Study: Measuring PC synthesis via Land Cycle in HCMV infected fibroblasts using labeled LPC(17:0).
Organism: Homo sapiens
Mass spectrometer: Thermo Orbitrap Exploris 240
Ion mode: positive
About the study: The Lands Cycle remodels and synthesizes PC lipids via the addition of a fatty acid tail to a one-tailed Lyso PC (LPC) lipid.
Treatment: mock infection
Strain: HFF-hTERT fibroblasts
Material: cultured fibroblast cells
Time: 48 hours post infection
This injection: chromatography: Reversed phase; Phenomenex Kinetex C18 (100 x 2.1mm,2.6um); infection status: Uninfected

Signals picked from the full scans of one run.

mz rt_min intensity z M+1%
810.6814 9.06 6.6e4 - -
883.6969 9.06 6.0e4 - -
546.3597 9.06 5.4e4 - -
683.3184 9.06 5.1e4 - -
802.6680 9.07 1.2e5 - -
607.5660 9.07 9.6e4 1 47
920.6702 9.07 8.5e4 - -
750.5426 9.07 6.5e4 - -
958.6861 9.07 6.4e4 - -
832.7245 9.07 5.6e4 - -
902.7197 9.07 5.2e4 - -
740.5587 9.09 8.7e4 1 51
684.6270 9.10 5.0e5 1 54
591.5322 9.10 3.4e5 1 39
551.5399 9.10 2.7e5 1 42
763.7643 9.10 2.4e5 1 52
569.5503 9.10 2.0e5 - -
716.5587 9.10 1.2e5 - -
670.6706 9.10 1.0e5 1 60
896.6699 9.10 8.9e4 1 70
688.6402 9.10 5.8e4 - -
789.7604 9.10 5.5e4 - -
671.5584 9.12 7.2e4 - -
803.6715 9.12 6.6e4 - -
812.6522 9.12 6.4e4 - -
327.2892 9.12 6.0e4 - -
628.5874 9.13 2.7e5 1 42
855.7302 9.13 2.1e5 1 51
844.6786 9.13 1.6e5 1 50
1310.3793 9.13 7.6e4 - -
758.7228 9.13 7.5e4 - -
580.5663 9.13 7.1e4 - -
912.7055 9.13 6.5e4 - -
744.5535 9.13 6.3e4 - -
681.6864 9.13 5.0e4 - -
593.5503 9.14 4.3e5 1 42
633.5427 9.14 3.5e5 1 43
712.6810 9.14 2.2e5 1 45
882.6935 9.14 1.1e5 - -
666.6030 9.14 9.6e4 1 53
649.5917 9.16 2.6e5 1 61
548.5401 9.16 8.3e4 - -
768.7230 9.16 6.1e4 - -
631.6135 9.17 6.9e4 - -
970.6862 9.17 6.1e4 - -
620.6338 9.20 1.5e5 1 47
754.5741 9.20 7.7e4 - -
402.2082 9.20 6.6e4 - -
679.5846 9.20 5.7e4 - -
660.6264 9.21 2.5e5 1 48
739.7648 9.21 1.1e5 1 63
724.5271 9.21 9.9e4 - -
946.6863 9.21 8.3e4 1 86
654.6029 9.21 5.2e4 - -
686.6212 9.21 5.1e4 - -
830.6628 9.23 1.7e5 - -
871.6968 9.23 1.4e5 - -
738.5428 9.23 8.4e4 - -
659.5585 9.23 5.3e4 - -
852.6446 9.24 5.6e4 1 83
686.6417 9.27 2.3e5 1 49
765.7800 9.27 1.0e5 1 50
646.6492 9.27 7.1e4 - -
777.7603 9.28 4.7e5 1 52
676.6401 9.28 4.2e5 1 36
737.7489 9.28 2.9e5 1 56
870.6935 9.28 2.6e5 - -
688.5999 9.28 1.8e5 1 39
614.6231 9.28 1.7e5 1 54
776.7640 9.28 1.1e5 - -
791.7759 9.28 9.7e4 - -
694.6815 9.28 9.3e4 - -
852.6829 9.28 8.9e4 1 66
740.6134 9.28 6.5e4 - -
690.6559 9.28 6.2e4 - -
574.3162 9.28 5.5e4 - -
972.7012 9.28 5.4e4 - -
710.6439 9.28 5.4e4 - -
875.7250 9.28 5.1e4 - -
723.7330 9.28 5.1e4 - -
831.7318 9.29 2.4e5 1 63
780.5503 9.29 1.4e5 1 73
896.7092 9.29 1.4e5 1 52
730.5739 9.29 8.0e4 - -
709.7177 9.29 7.9e4 - -
910.6858 9.29 7.0e4 - -
702.5432 9.29 6.9e4 - -
694.6506 9.29 6.1e4 - -
934.6856 9.29 5.8e4 - -
679.4303 9.31 2.4e5 1 40
768.6708 9.31 6.8e4 - -
769.6736 9.31 6.5e4 - -
853.7117 9.31 6.0e4 - -
441.2978 9.31 5.6e4 - -
658.6493 9.32 6.1e5 1 50
698.6416 9.32 3.4e5 1 50
804.7360 9.32 9.1e4 2 102
455.4004 9.32 5.1e4 - -
605.5481 9.34 2.0e5 - -
777.7796 9.34 1.9e5 1 40
565.5554 9.34 1.8e5 - -
583.5657 9.34 1.6e5 - -
743.5403 9.34 1.1e5 - -
828.6837 9.34 8.6e4 - -
691.5267 9.35 3.1e5 1 53
752.6754 9.35 1.7e5 1 48
697.6077 9.35 1.6e5 - -
653.5709 9.35 1.0e5 1 42
843.7308 9.36 2.4e5 1 67
878.6985 9.36 8.3e4 - -
863.7248 9.36 6.8e4 - -
816.6841 9.36 5.7e4 - -
812.6962 9.36 5.5e4 - -
770.7021 9.38 5.6e5 1 56
698.6647 9.38 5.5e5 1 50
669.6136 9.38 4.8e5 - -
625.5762 9.38 4.6e5 1 43
705.5163 9.38 4.6e5 1 40
724.6806 9.38 4.2e5 - -
1300.1228 9.38 3.7e5 1 105
686.6088 9.38 3.6e5 1 62
732.5353 9.38 3.5e5 1 50
709.5283 9.38 2.8e5 - -
1037.8345 9.38 2.7e5 1 88
656.6180 9.38 2.6e5 1 47
691.5640 9.38 2.4e5 - -
784.7182 9.38 2.2e5 1 69
777.5152 9.38 1.8e5 - -
812.7497 9.38 1.3e5 - -
769.7065 9.38 1.3e5 - -
620.5609 9.38 1.2e5 - -
1023.7460 9.38 1.1e5 - -
814.7101 9.38 1.1e5 - -
700.6246 9.38 9.2e4 - -
1244.0599 9.38 9.0e4 - -
858.6935 9.38 8.7e4 1 72
880.8310 9.38 8.1e4 - -
1187.9961 9.38 8.0e4 - -
790.4933 9.38 7.2e4 - -
720.4100 9.38 6.5e4 - -
399.3662 9.38 6.2e4 - -
484.2753 9.38 5.7e4 - -
725.6840 9.39 3.3e5 - -
783.5323 9.39 3.2e5 1 40
692.5680 9.39 1.8e5 - -
713.5461 9.39 1.4e5 - -
735.5714 9.39 1.1e5 - -
467.2209 9.39 1.1e5 - -
1005.7351 9.39 8.8e4 - -
768.5890 9.39 8.7e4 - -
443.1847 9.39 7.3e4 - -
773.5036 9.39 7.0e4 - -
794.6862 9.39 6.8e4 1 63
948.7017 9.39 6.3e4 - -
812.6155 9.39 6.1e4 - -
512.2642 9.39 5.3e4 - -
415.2115 9.39 5.2e4 - -
685.6338 9.39 5.2e4 - -
425.1743 9.40 1.2e5 - -
738.5428 9.40 1.2e5 - -
225.1961 9.40 7.4e4 - -
920.7089 9.40 6.5e4 - -
634.6491 9.42 2.7e5 1 52
674.6415 9.43 2.8e5 1 55
885.7126 9.43 7.8e4 - -
928.7585 9.43 6.8e4 - -
647.5218 9.44 2.2e5 - -
754.7832 9.44 8.3e4 - -
835.6651 9.44 5.4e4 - -
696.6859 9.46 6.0e4 - -
884.7092 9.47 9.5e4 - -
678.6755 9.49 2.0e5 1 41
696.6132 9.49 1.3e5 1 56
258.2701 9.49 7.2e4 - -
660.6654 9.49 5.7e4 - -
664.6602 9.50 5.4e5 1 47
686.6419 9.50 3.2e5 1 46
765.7800 9.50 1.5e5 1 50
702.5433 9.50 5.6e4 - -
690.6753 9.54 9.5e4 1 57
841.2447 9.54 7.4e4 2 98
843.2437 9.55 9.0e4 - -
672.6650 9.55 8.3e4 - -
712.6576 9.55 5.5e4 - -
780.7069 9.57 8.3e4 1 60
768.7069 9.58 3.6e5 1 46
740.6759 9.58 2.9e5 - -
537.4878 9.58 1.6e5 1 30
510.4597 9.58 1.0e5 - -
719.5582 9.58 8.7e4 - -
725.6390 9.58 7.0e4 - -
771.5715 9.58 5.4e4 - -
856.7230 9.59 9.2e4 1 63
740.7123 9.61 1.0e5 1 28
621.5818 9.61 6.8e4 - -
974.7176 9.61 5.7e4 - -
699.5958 9.64 9.3e4 1 40
830.6990 9.64 7.0e4 - -
854.6990 9.65 5.8e4 - -
666.6757 9.66 4.5e5 1 46
688.6574 9.66 1.2e5 1 57
914.7794 9.66 6.0e4 - -
767.7958 9.66 6.0e4 - -
930.7741 9.68 6.7e4 - -
904.7592 9.69 6.9e4 1 60
872.7093 9.70 1.0e5 1 56
898.7248 9.70 1.0e5 1 67
692.6911 9.70 5.9e4 - -
660.6651 9.73 2.0e5 1 38
678.6755 9.73 1.9e5 1 55
700.6574 9.73 1.2e5 1 44
779.7958 9.73 5.6e4 1 56
920.3099 9.77 4.4e5 1 73
878.7552 9.77 7.3e4 2 156
781.7101 9.81 1.1e5 - -
482.4284 9.81 9.3e4 - -
740.6758 9.83 5.2e5 1 53
509.4564 9.83 5.0e5 1 34
537.4876 9.83 2.8e5 1 41
719.5580 9.83 2.1e5 1 48
780.7068 9.83 1.2e5 - -
725.6392 9.83 1.1e5 1 55
681.6023 9.83 7.7e4 - -
771.5711 9.83 7.1e4 - -
628.6025 9.83 6.8e4 - -
635.5970 9.84 3.6e5 1 43
675.5892 9.84 2.8e5 1 46
754.7275 9.84 2.2e5 1 56
670.6339 9.84 2.1e5 1 41
910.7477 9.84 6.2e4 1 43
689.5688 9.86 5.0e4 - -
724.7172 9.87 8.0e4 1 56
680.6911 9.88 1.0e5 - -
451.4873 9.90 9.8e4 - -
669.4403 9.90 5.4e4 - -
685.4143 9.91 5.0e4 - -
760.6441 9.92 6.4e4 - -
616.6026 9.94 5.0e4 - -
724.6445 9.96 9.9e4 1 40
748.5271 9.96 8.0e4 1 53
1026.7491 9.98 5.3e4 - -
916.2632 9.99 1.4e5 2 78
915.7640 9.99 6.9e4 - -
932.7901 9.99 6.0e4 1 50
724.5271 10.02 1.7e5 1 65
1002.7486 10.02 1.1e5 1 67
1024.7309 10.02 6.2e4 1 47
774.5422 10.03 6.0e4 - -
679.6019 10.05 1.0e5 1 63
884.7534 10.05 5.3e4 1 67
750.5425 10.09 1.3e5 1 42
1028.7643 10.09 6.9e4 1 76
731.6156 10.10 3.8e5 1 45
796.7381 10.10 1.9e5 1 46
994.3290 10.10 1.8e5 1 71
537.4877 10.10 9.2e4 - -
747.5895 10.10 5.4e4 - -
383.3309 10.12 5.4e4 - -
632.5378 10.13 8.5e4 - -
736.6444 10.13 6.6e4 - -
604.6026 10.13 6.5e4 - -
762.5425 10.17 9.7e4 1 50
1040.7643 10.17 6.5e4 1 68
630.6181 10.18 3.6e5 1 44
952.7732 10.20 1.1e5 2 125
738.5427 10.21 1.2e5 1 53
1419.0056 10.21 9.2e4 1 91
1016.7639 10.23 6.0e4 1 84
762.6599 10.23 5.7e4 - -
1423.9607 10.24 6.7e4 1 103
768.7068 10.28 2.7e5 1 47
632.6340 10.28 5.8e4 - -
753.6699 10.28 5.3e4 - -
796.7381 10.29 3.3e5 1 48
537.4877 10.29 1.5e5 1 42
702.5429 10.29 1.3e5 1 41
663.6283 10.29 1.2e5 1 49
747.5895 10.29 1.0e5 1 38
912.7637 10.29 8.8e4 1 52
698.6648 10.29 8.8e4 - -
703.6204 10.29 7.5e4 1 56
565.5189 10.29 7.3e4 - -
808.7380 10.29 6.7e4 1 70
752.7483 10.29 6.5e4 - -
782.7584 10.29 6.3e4 - -
980.7641 10.31 6.2e4 1 67
1445.0215 10.35 8.7e4 1 100
618.6183 10.36 5.8e4 - -
728.5587 10.36 5.6e4 - -
1433.0217 10.38 1.2e5 1 88
989.7824 10.40 9.0e4 2 161
1437.9768 10.40 8.6e4 1 83
1070.3472 10.40 7.2e4 - -
479.5186 10.42 1.8e5 1 30
501.5006 10.42 9.7e4 - -
496.5452 10.42 7.5e4 - -
1030.7800 10.42 7.0e4 1 65
644.6338 10.42 5.5e4 - -
752.5580 10.43 8.8e4 1 46
822.7537 10.47 8.1e4 - -
738.6603 10.47 6.9e4 1 68
812.6544 10.49 1.1e5 - -
813.6578 10.49 1.0e5 - -
897.7514 10.49 7.9e4 - -
655.5657 10.49 7.0e4 1 47
896.7477 10.50 8.2e4 - -
1459.0367 10.50 6.1e4 1 96
716.5585 10.50 5.8e4 - -
1430.0108 10.55 5.2e4 1 63
1447.0373 10.57 1.5e5 1 82
681.5811 10.57 1.0e5 1 39
764.6756 10.57 8.6e4 1 52
848.7693 10.57 7.2e4 1 46
914.7791 10.58 6.2e4 - -
1451.9927 10.60 1.1e5 1 75
660.5690 10.61 2.4e5 1 38
632.6338 10.61 1.3e5 1 53
744.6626 10.61 1.1e5 1 51
665.5245 10.61 1.1e5 1 45
1026.7923 10.61 8.5e4 2 102
839.7881 10.62 2.0e5 - -
550.5556 10.62 6.4e4 - -
533.5291 10.62 6.0e4 - -
1473.9747 10.62 5.0e4 - -
886.2613 10.64 7.6e4 2 82
752.6755 10.66 8.7e4 1 42
1473.0524 10.66 6.3e4 1 84
836.7690 10.68 6.2e4 1 81
1276.3534 10.72 5.5e5 1 103
1466.0080 10.75 6.9e4 1 79
759.6464 10.76 2.9e5 1 52
1461.0523 10.76 1.1e5 1 78
796.7380 10.76 1.0e5 - -
537.4878 10.76 5.8e4 - -
824.7692 10.77 2.0e5 1 68
874.7847 10.77 6.0e4 - -
790.6911 10.77 5.8e4 1 53
740.6758 10.79 1.9e5 1 51
778.6911 10.79 9.3e4 1 65
976.8317 10.79 8.7e4 - -
862.7847 10.79 7.7e4 1 68
1063.8017 10.80 7.3e4 2 160
1066.2993 10.80 6.7e4 - -
916.7952 10.80 5.9e4 1 66
924.2709 10.84 5.4e4 - -
892.7375 10.90 2.9e5 1 68
766.6911 10.90 1.9e5 1 53
976.8317 10.90 1.4e5 1 79
850.7848 10.90 1.3e5 1 56
771.6464 10.90 5.9e4 1 51
897.6929 10.91 8.9e4 1 45
507.5498 10.92 9.6e4 - -
529.5319 10.92 5.2e4 - -
804.7072 10.95 6.9e4 - -
1350.3725 11.01 5.1e5 1 115
797.6621 11.01 6.3e4 - -
876.8003 11.05 1.7e5 1 65
960.2803 11.06 6.1e4 - -
792.7067 11.08 2.2e5 1 59
864.8002 11.10 1.9e5 1 62
699.6494 11.10 5.4e4 - -
780.7067 11.12 2.7e5 1 57
868.7379 11.12 1.1e5 1 69
785.6618 11.12 6.9e4 - -
918.8111 11.12 6.5e4 1 51
302.3053 11.12 5.2e4 - -
578.5868 11.12 5.1e4 - -
1137.8199 11.16 6.3e4 2 171
431.2428 11.17 5.5e4 - -
964.8313 11.18 2.8e5 1 63
818.7223 11.18 1.4e5 1 69
976.8314 11.18 8.1e4 - -
823.6780 11.18 6.0e4 - -
782.7226 11.20 5.6e5 1 55
866.8161 11.20 3.3e5 1 51
936.8000 11.20 2.0e5 1 56
915.6822 11.20 1.6e5 1 58
787.6779 11.20 1.3e5 1 52
950.8162 11.20 1.1e5 1 43
921.7640 11.20 8.8e4 - -
848.7689 11.20 5.6e4 - -
806.7223 11.23 2.9e5 1 57
891.8192 11.23 1.1e5 - -
812.6810 11.23 5.4e4 - -
863.6898 11.24 4.5e5 1 57
885.6717 11.24 4.1e5 1 61
768.7067 11.24 3.5e5 1 42
950.7951 11.24 2.8e5 1 64
852.8003 11.24 2.1e5 1 68
922.7637 11.24 1.8e5 1 72
907.7272 11.24 1.5e5 1 62
901.6456 11.24 7.0e4 1 80
849.6931 11.24 5.2e4 - -
773.6620 11.25 7.8e4 - -
563.4137 11.25 5.1e4 - -
997.2898 11.25 5.1e4 - -
1424.3909 11.28 4.8e5 1 116
890.8159 11.28 2.2e5 - -
811.6778 11.28 9.3e4 - -
488.3370 11.28 5.2e4 - -
